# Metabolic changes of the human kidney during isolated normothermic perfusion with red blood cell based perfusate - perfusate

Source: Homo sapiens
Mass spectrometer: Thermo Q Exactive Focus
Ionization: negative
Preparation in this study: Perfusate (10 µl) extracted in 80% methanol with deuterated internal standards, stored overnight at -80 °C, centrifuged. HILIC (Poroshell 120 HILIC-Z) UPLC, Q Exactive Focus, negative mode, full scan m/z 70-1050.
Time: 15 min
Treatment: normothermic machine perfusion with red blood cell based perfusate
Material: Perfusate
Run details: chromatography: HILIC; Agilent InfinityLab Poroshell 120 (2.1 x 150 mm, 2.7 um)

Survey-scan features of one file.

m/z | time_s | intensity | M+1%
342.025 | 220 | 3.8e4 | -
335.037 | 221 | 2.4e5 | -
131.035 | 221 | 1.5e5 | -
230.801 | 221 | 1.1e5 | -
236.799 | 221 | 1.0e5 | -
437.972 | 221 | 5.5e4 | -
209.999 | 221 | 3.8e4 | -
143.071 | 221 | 7.8e4 | -
210.842 | 221 | 6.9e4 | -
229.119 | 222 | 6.9e4 | -
233.799 | 222 | 5.9e4 | -
132.075 | 222 | 1.4e5 | -
160.043 | 223 | 2.3e5 | -
238.796 | 223 | 3.3e4 | -
236.804 | 224 | 4.2e4 | -
228.803 | 225 | 6.9e4 | -
129.019 | 225 | 4.0e4 | -
234.802 | 226 | 1.0e5 | -
232.801 | 226 | 6.3e4 | -
248.080 | 226 | 3.2e4 | -
380.013 | 227 | 1.5e5 | -
263.084 | 227 | 1.0e5 | -
299.060 | 227 | 4.6e4 | -
171.066 | 227 | 3.6e4 | -
134.936 | 228 | 4.3e4 | -
231.802 | 228 | 8.8e4 | -
232.801 | 228 | 5.9e4 | -
235.800 | 228 | 4.4e4 | -
205.987 | 228 | 3.2e4 | -
144.030 | 228 | 3.4e4 | -
232.801 | 229 | 7.3e4 | -
162.934 | 229 | 4.1e4 | -
226.996 | 230 | 1.0e5 | -
189.113 | 230 | 5.2e4 | -
297.063 | 230 | 6.5e4 | -
192.033 | 231 | 3.8e4 | -
157.027 | 231 | 3.2e4 | -
238.801 | 232 | 4.2e4 | -
263.817 | 233 | 6.9e4 | -
126.031 | 233 | 6.3e4 | -
